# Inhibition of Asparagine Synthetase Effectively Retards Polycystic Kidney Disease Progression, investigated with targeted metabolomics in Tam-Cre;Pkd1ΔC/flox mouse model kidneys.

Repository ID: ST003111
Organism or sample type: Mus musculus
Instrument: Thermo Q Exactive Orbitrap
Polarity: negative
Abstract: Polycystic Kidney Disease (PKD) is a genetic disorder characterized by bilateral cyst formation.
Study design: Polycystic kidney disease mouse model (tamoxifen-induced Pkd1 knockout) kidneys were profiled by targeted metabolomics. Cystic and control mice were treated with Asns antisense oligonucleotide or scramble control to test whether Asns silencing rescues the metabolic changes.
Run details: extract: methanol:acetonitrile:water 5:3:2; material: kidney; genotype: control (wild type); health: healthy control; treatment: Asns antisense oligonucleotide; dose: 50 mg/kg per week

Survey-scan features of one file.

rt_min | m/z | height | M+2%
0.72 | 418.974 | 8.6e5 | -
0.72 | 404.958 | 6.4e5 | -
0.72 | 292.966 | 5.7e5 | -
0.72 | 799.000 | 4.8e5 | -
0.72 | 472.946 | 3.6e5 | -
0.72 | 309.104 | 3.0e5 | -
0.72 | 360.953 | 2.5e5 | -
0.72 | 598.954 | 2.1e5 | -
0.72 | 210.008 | 2.0e5 | -
0.72 | 622.936 | 1.9e5 | -
0.72 | 540.933 | 1.8e5 | -
0.72 | 748.945 | 1.7e5 | -
0.72 | 127.997 | 1.5e5 | -
0.72 | 370.016 | 1.5e5 | -
0.72 | 516.951 | 1.4e5 | -
0.72 | 489.085 | 1.4e5 | -
0.72 | 639.075 | 1.4e5 | -
0.72 | 488.960 | 1.3e5 | -
0.72 | 96.970 | 1.3e5 | -
0.72 | 527.082 | 1.3e5 | -
0.72 | 570.923 | 1.2e5 | -
0.72 | 890.948 | 1.0e5 | -
0.72 | 882.006 | 8.3e4 | -
0.72 | 131.083 | 2.7e5 | -
0.72 | 584.939 | 1.9e5 | -
0.72 | 571.088 | 1.2e5 | -
0.72 | 510.944 | 9.8e4 | -
0.72 | 898.935 | 9.7e4 | -
0.72 | 543.056 | 7.9e4 | -
0.73 | 143.021 | 4.2e5 | -
0.73 | 680.957 | 2.0e5 | -
0.73 | 652.926 | 1.7e5 | -
0.73 | 665.987 | 1.6e5 | -
0.73 | 434.948 | 1.3e5 | -
0.73 | 487.965 | 1.2e5 | -
0.73 | 816.932 | 9.3e4 | -
0.73 | 255.107 | 3.6e5 | -
0.73 | 390.943 | 2.6e5 | -
0.73 | 322.995 | 2.4e5 | -
0.73 | 407.081 | 1.6e5 | -
0.73 | 393.066 | 1.5e5 | -
0.73 | 502.935 | 1.3e5 | -
0.73 | 808.945 | 1.2e5 | -
0.73 | 228.105 | 1.1e5 | -
0.73 | 158.040 | 9.7e4 | -
0.73 | 188.986 | 7.5e4 | -
0.74 | 433.019 | 8.3e4 | -
0.74 | 147.068 | 1.5e5 | -
0.74 | 157.994 | 1.4e5 | -
0.74 | 349.002 | 1.2e5 | -
0.74 | 146.102 | 9.3e4 | -
0.74 | 229.060 | 9.0e4 | -
0.74 | 312.050 | 7.2e4 | -
0.75 | 233.087 | 6.0e5 | -
0.75 | 336.971 | 3.9e5 | -
0.75 | 141.013 | 3.5e5 | -
0.75 | 224.978 | 2.7e5 | -
0.75 | 141.022 | 1.6e5 | -
0.75 | 742.916 | 1.4e5 | -
0.75 | 405.005 | 1.2e5 | -
0.75 | 228.064 | 8.8e4 | -
0.75 | 128.035 | 7.8e4 | -
0.75 | 546.962 | 1.2e5 | -
0.75 | 311.135 | 8.0e4 | -
0.75 | 267.074 | 8.0e4 | -
0.75 | 621.024 | 7.4e4 | -
0.75 | 394.053 | 7.2e4 | -
0.75 | 295.089 | 2.5e5 | -
0.75 | 724.984 | 1.4e5 | -
0.75 | 480.990 | 1.2e5 | -
0.75 | 135.031 | 1.1e5 | -
0.75 | 446.042 | 8.6e4 | -
0.75 | 712.926 | 7.2e4 | -
0.76 | 213.086 | 9.4e5 | -
0.76 | 331.000 | 6.2e5 | -
0.76 | 427.019 | 5.6e5 | -
0.76 | 509.022 | 2.8e5 | -
0.76 | 398.987 | 1.9e5 | -
0.76 | 199.070 | 1.5e5 | -
0.76 | 496.965 | 1.3e5 | -
0.76 | 540.103 | 1.2e5 | -
0.76 | 836.976 | 1.2e5 | -
0.76 | 392.071 | 1.1e5 | -
0.76 | 577.009 | 1.0e5 | -
0.76 | 281.108 | 9.0e4 | -
0.76 | 405.098 | 8.9e4 | -
0.76 | 447.035 | 7.1e4 | -
0.76 | 173.104 | 8.8e5 | -
0.76 | 442.993 | 4.5e5 | -
0.76 | 413.003 | 4.0e5 | -
0.76 | 658.955 | 3.3e5 | -
0.76 | 316.984 | 3.0e5 | -
0.76 | 376.096 | 2.8e5 | -
0.76 | 560.978 | 2.7e5 | -
0.76 | 241.092 | 2.5e5 | -
0.76 | 642.981 | 2.2e5 | -
0.76 | 726.943 | 1.7e5 | -
0.76 | 592.983 | 9.6e4 | -
0.77 | 194.989 | 6.6e5 | -
0.77 | 428.977 | 3.7e5 | -
0.77 | 574.994 | 2.7e5 | -
0.77 | 524.995 | 2.7e5 | -
0.77 | 740.958 | 2.6e5 | -
0.77 | 672.971 | 2.5e5 | -
0.77 | 492.990 | 2.4e5 | -
0.77 | 510.980 | 2.4e5 | -
0.77 | 495.006 | 2.3e5 | -
0.77 | 822.961 | 1.9e5 | -
0.77 | 754.973 | 1.9e5 | -
0.77 | 656.997 | 1.7e5 | -
0.77 | 838.935 | 1.6e5 | -
0.77 | 591.025 | 1.2e5 | -
0.77 | 824.919 | 1.2e5 | -
0.77 | 920.938 | 1.1e5 | -
0.77 | 406.956 | 1.1e5 | -
0.77 | 556.077 | 9.9e4 | -
0.77 | 628.965 | 9.9e4 | -
0.77 | 474.073 | 9.4e4 | -
0.77 | 638.080 | 8.8e4 | -
0.77 | 606.008 | 8.5e4 | -
0.77 | 630.924 | 8.4e4 | -
0.77 | 345.016 | 9.5e5 | -
0.77 | 263.013 | 8.7e5 | -
0.77 | 128.005 | 6.9e5 | -
0.77 | 360.990 | 4.8e5 | -
0.77 | 590.968 | 3.9e5 | -
0.77 | 494.949 | 2.7e5 | -
0.77 | 404.998 | 2.7e5 | -
0.77 | 410.987 | 2.6e5 | -
0.77 | 644.940 | 2.0e5 | -
0.77 | 844.964 | 1.5e5 | -
0.77 | 540.971 | 1.5e5 | -
0.77 | 660.913 | 1.4e5 | -
0.77 | 738.999 | 1.4e5 | -
0.77 | 918.980 | 1.1e5 | -
0.77 | 113.993 | 1.0e5 | -
0.77 | 852.951 | 1.0e5 | -
0.77 | 144.973 | 9.9e4 | -
0.77 | 616.944 | 8.4e4 | -
0.77 | 710.968 | 7.6e4 | -
0.77 | 135.043 | 7.3e4 | -
0.78 | 576.952 | 4.0e5 | -
0.78 | 278.986 | 2.9e5 | -
0.78 | 508.965 | 2.8e5 | -
0.78 | 478.975 | 2.6e5 | -
0.78 | 688.944 | 2.5e5 | -
0.78 | 666.942 | 2.3e5 | -
0.78 | 396.972 | 2.3e5 | -
0.78 | 756.932 | 2.1e5 | -
0.78 | 674.929 | 2.1e5 | -
0.78 | 770.947 | 1.6e5 | -
0.78 | 690.903 | 1.4e5 | -
0.78 | 464.959 | 1.2e5 | -
0.78 | 420.972 | 1.2e5 | -
0.78 | 420.932 | 1.1e5 | -
0.78 | 772.906 | 1.0e5 | -
0.78 | 248.997 | 4.1e5 | -
0.78 | 158.989 | 2.5e5 | -
0.78 | 592.926 | 2.2e5 | -
0.78 | 458.967 | 2.1e5 | -
0.78 | 606.942 | 1.9e5 | -
0.78 | 562.936 | 1.7e5 | -
0.78 | 234.981 | 1.5e5 | -
0.78 | 578.910 | 1.3e5 | -
0.78 | 526.954 | 1.3e5 | -
0.78 | 608.900 | 1.2e5 | -
0.78 | 480.933 | 1.2e5 | -
0.78 | 458.930 | 1.0e5 | -
0.78 | 676.887 | 9.3e4 | -
0.78 | 704.919 | 9.1e4 | -
0.78 | 210.963 | 7.4e4 | -
0.79 | 346.974 | 4.2e5 | -
0.79 | 426.961 | 2.3e5 | -
0.79 | 412.946 | 2.0e5 | -
0.79 | 376.963 | 1.9e5 | -
0.79 | 444.951 | 1.8e5 | -
0.79 | 414.961 | 1.7e5 | -
0.79 | 510.923 | 1.6e5 | -
0.79 | 524.938 | 1.5e5 | -
0.79 | 496.907 | 1.3e5 | -
0.79 | 196.983 | 1.3e5 | -
0.79 | 428.920 | 1.3e5 | -
0.79 | 646.898 | 9.3e4 | -
0.79 | 430.935 | 9.0e4 | -
0.79 | 294.960 | 8.2e4 | -
0.79 | 534.941 | 8.0e4 | -
0.79 | 594.884 | 7.9e4 | -
0.79 | 166.994 | 4.1e5 | -
0.79 | 128.960 | 3.1e5 | -
0.79 | 326.111 | 2.3e5 | -
0.79 | 264.971 | 2.1e5 | -
0.79 | 314.969 | 1.9e5 | -
0.79 | 328.984 | 1.8e5 | -
0.79 | 332.958 | 1.6e5 | -
0.79 | 362.948 | 1.6e5 | -
0.79 | 344.958 | 1.6e5 | -
0.79 | 398.930 | 1.5e5 | -
0.79 | 283.029 | 1.5e5 | -
0.79 | 442.935 | 1.1e5 | -
0.79 | 346.917 | 1.1e5 | -
0.79 | 152.978 | 1.1e5 | -
0.79 | 114.980 | 1.0e5 | -
0.79 | 360.932 | 1.0e5 | -
0.79 | 382.956 | 9.8e4 | -
0.79 | 278.929 | 9.5e4 | -
0.79 | 134.047 | 8.6e4 | -
0.79 | 302.969 | 8.3e4 | -
0.79 | 348.932 | 7.2e4 | -
0.80 | 262.955 | 3.0e5 | -
0.80 | 248.939 | 3.0e5 | -
0.80 | 246.981 | 2.9e5 | -
0.80 | 330.943 | 1.9e5 | -
0.80 | 370.935 | 7.9e4 | -
0.80 | 264.913 | 7.3e4 | -
0.80 | 232.966 | 3.1e5 | -
0.80 | 97.041 | 1.9e5 | -
0.80 | 316.927 | 1.1e5 | -
0.80 | 288.932 | 1.0e5 | -
0.80 | 300.953 | 1.0e5 | -
0.80 | 84.991 | 5.2e5 | -
0.80 | 281.108 | 2.3e5 | -
0.80 | 218.950 | 1.5e5 | -
0.80 | 190.955 | 1.5e5 | -
0.80 | 234.924 | 1.4e5 | -
0.80 | 220.945 | 1.2e5 | -
0.80 | 272.958 | 1.0e5 | -
0.80 | 269.013 | 1.0e5 | -
0.80 | 203.023 | 9.2e4 | -
0.81 | 173.104 | 7.2e5 | -
0.81 | 201.026 | 5.2e5 | -
0.81 | 204.971 | 1.7e5 | -
0.81 | 94.981 | 1.2e5 | -
0.81 | 187.010 | 3.8e5 | -
0.81 | 206.929 | 1.5e5 | -
0.81 | 160.936 | 1.4e5 | -
0.81 | 204.913 | 7.5e4 | -
0.82 | 100.986 | 9.2e4 | -
0.82 | 162.960 | 7.5e4 | -
0.83 | 116.929 | 7.9e5 | -
0.84 | 187.010 | 3.6e5 | -
0.85 | 75.009 | 3.1e5 | -
0.85 | 148.044 | 2.2e5 | -
0.86 | 111.020 | 1.3e5 | -
0.86 | 194.046 | 1.6e5 | -
0.87 | 187.010 | 3.2e5 | -
0.87 | 203.997 | 2.3e5 | -
0.87 | 204.981 | 1.3e5 | -
0.87 | 137.036 | 8.1e4 | -
0.87 | 248.054 | 1.9e5 | -
0.87 | 262.070 | 1.4e5 | -
0.87 | 202.049 | 8.2e4 | -
0.88 | 151.026 | 8.2e5 | -
0.88 | 243.062 | 4.9e5 | -
0.88 | 213.034 | 3.8e5 | -
0.88 | 135.031 | 2.3e5 | -
0.88 | 275.023 | 1.7e5 | -
0.88 | 279.039 | 1.5e5 | -
0.88 | 279.996 | 1.4e5 | -
0.88 | 195.033 | 1.3e5 | -
0.88 | 224.056 | 1.1e5 | -
0.88 | 218.997 | 8.9e4 | -
0.88 | 200.104 | 7.5e4 | -
0.88 | 187.098 | 7.5e4 | -
0.88 | 198.075 | 5.2e5 | -
0.88 | 212.090 | 3.7e5 | -
0.88 | 170.080 | 2.3e5 | -
0.88 | 283.164 | 1.5e5 | -
0.88 | 214.049 | 1.2e5 | -
0.88 | 258.083 | 9.1e4 | -
0.88 | 272.099 | 8.4e4 | -
0.88 | 228.064 | 8.3e4 | -
0.89 | 89.024 | 3.7e5 | -
0.89 | 134.895 | 1.7e5 | -
0.89 | 100.934 | 7.4e4 | -
0.89 | 116.929 | 9.2e5 | -
0.89 | 158.082 | 4.1e5 | -
0.89 | 269.067 | 2.7e5 | -
0.90 | 187.010 | 3.8e5 | -
0.90 | 109.041 | 1.3e5 | -
0.90 | 75.009 | 3.0e5 | -
0.91 | 99.006 | 1.4e5 | -
0.91 | 164.072 | 2.0e5 | -
0.92 | 126.965 | 4.9e5 | -
0.92 | 121.030 | 1.1e5 | -
0.92 | 116.929 | 9.8e5 | -
0.92 | 141.017 | 6.2e5 | -
0.92 | 80.917 | 4.0e5 | -
0.92 | 68.014 | 2.8e5 | -
0.92 | 136.892 | 9.5e4 | -
0.94 | 89.024 | 3.0e5 | -
0.94 | 109.041 | 1.4e5 | -
0.95 | 75.009 | 3.8e5 | -
0.96 | 126.965 | 4.7e5 | -
0.96 | 121.030 | 1.1e5 | -
0.97 | 134.895 | 2.9e5 | -
0.97 | 177.968 | 1.2e5 | -
0.97 | 109.041 | 1.3e5 | -
0.98 | 84.991 | 9.1e4 | -
0.99 | 141.017 | 5.3e5 | -
0.99 | 80.917 | 4.2e5 | -
1.00 | 126.965 | 5.0e5 | -
1.00 | 85.004 | 1.1e5 | -
1.01 | 267.074 | 2.0e5 | -
1.02 | 106.041 | 1.2e5 | -
1.02 | 182.046 | 1.1e5 | -
1.02 | 74.025 | 2.4e5 | -
1.03 | 109.041 | 1.4e5 | -
1.03 | 121.030 | 1.2e5 | -
1.03 | 112.986 | 2.0e5 | -
1.03 | 193.062 | 8.8e4 | -
1.04 | 177.968 | 1.5e5 | -
1.05 | 89.024 | 2.8e5 | -
1.05 | 97.041 | 1.8e5 | -
1.05 | 99.020 | 1.2e5 | -
1.05 | 174.955 | 1.1e5 | -
1.05 | 202.987 | 9.3e4 | -
1.06 | 126.965 | 5.1e5 | -
1.06 | 178.051 | 2.1e5 | -
1.07 | 109.041 | 1.6e5 | -
1.07 | 72.009 | 1.5e5 | -
1.07 | 106.041 | 1.3e5 | -
1.07 | 120.032 | 1.1e5 | -
1.07 | 188.002 | 7.7e5 | 5
1.07 | 129.056 | 2.0e5 | -
1.07 | 165.075 | 1.6e5 | -
1.08 | 177.968 | 1.5e5 | -
1.08 | 117.929 | 1.3e5 | -
1.08 | 68.014 | 3.3e5 | -
1.09 | 113.036 | 1.5e5 | -
1.09 | 85.004 | 1.3e5 | -
1.09 | 80.917 | 4.3e5 | -
1.09 | 177.968 | 1.6e5 | -
1.10 | 68.014 | 2.9e5 | -
1.10 | 97.041 | 1.7e5 | -
1.10 | 92.025 | 1.1e5 | -
1.11 | 74.025 | 2.3e5 | -
1.11 | 109.041 | 1.5e5 | -
1.12 | 68.014 | 2.6e5 | -
1.12 | 164.058 | 7.5e4 | -
1.12 | 178.051 | 3.2e5 | -
1.13 | 126.965 | 5.2e5 | -
1.13 | 74.025 | 2.7e5 | -
1.14 | 147.045 | 1.6e5 | -
1.14 | 109.041 | 1.5e5 | -
1.14 | 65.015 | 1.2e5 | -
1.14 | 177.968 | 1.7e5 | -
1.14 | 116.035 | 9.8e4 | -
1.15 | 178.051 | 3.3e5 | -
1.15 | 232.059 | 1.1e5 | -
1.15 | 80.917 | 4.2e5 | -
1.15 | 165.075 | 3.4e5 | -
1.15 | 220.960 | 1.5e5 | -
1.16 | 192.067 | 1.0e5 | -
1.16 | 109.041 | 1.5e5 | -
1.16 | 147.045 | 1.3e5 | -
1.17 | 127.001 | 3.0e5 | -
1.17 | 194.906 | 2.9e5 | -
1.17 | 236.971 | 1.9e5 | -
1.17 | 121.030 | 1.0e5 | -
1.18 | 126.965 | 5.0e5 | -
1.18 | 192.067 | 1.2e5 | -
1.19 | 72.993 | 9.5e4 | -
1.19 | 94.981 | 9.5e4 | -
1.19 | 114.020 | 7.6e4 | -
1.19 | 115.051 | 2.9e5 | -
1.19 | 99.020 | 1.5e5 | -
1.19 | 308.078 | 9.7e4 | -
1.20 | 234.976 | 4.7e5 | -
1.20 | 235.974 | 3.7e5 | -
1.20 | 75.009 | 3.6e5 | -
1.20 | 221.958 | 1.6e5 | -
1.20 | 204.981 | 9.8e4 | -
1.21 | 85.004 | 1.7e5 | -
1.21 | 109.041 | 1.5e5 | -
1.22 | 113.036 | 1.7e5 | -
1.22 | 72.009 | 1.6e5 | -
1.22 | 99.020 | 1.4e5 | -
1.22 | 120.032 | 1.3e5 | -
1.22 | 192.067 | 1.9e5 | -
1.23 | 204.981 | 1.1e5 | -
1.23 | 74.025 | 3.0e5 | -
1.23 | 85.004 | 1.4e5 | -
1.24 | 115.051 | 2.8e5 | -
1.24 | 86.025 | 1.9e5 | -
1.26 | 182.046 | 9.8e5 | -
1.26 | 134.895 | 2.6e5 | -
1.26 | 86.025 | 1.7e5 | -
1.27 | 74.025 | 2.9e5 | -
1.27 | 127.001 | 2.9e5 | -
1.27 | 72.009 | 1.6e5 | -
1.27 | 126.965 | 5.3e5 | -
1.27 | 98.025 | 3.2e5 | -
1.27 | 97.041 | 1.7e5 | -
1.27 | 109.041 | 1.5e5 | -
1.27 | 101.024 | 1.3e5 | -
1.28 | 147.045 | 1.5e5 | -
1.28 | 220.062 | 7.5e4 | -
1.29 | 68.014 | 3.1e5 | -
1.29 | 201.026 | 5.1e5 | -
1.29 | 80.917 | 4.2e5 | -
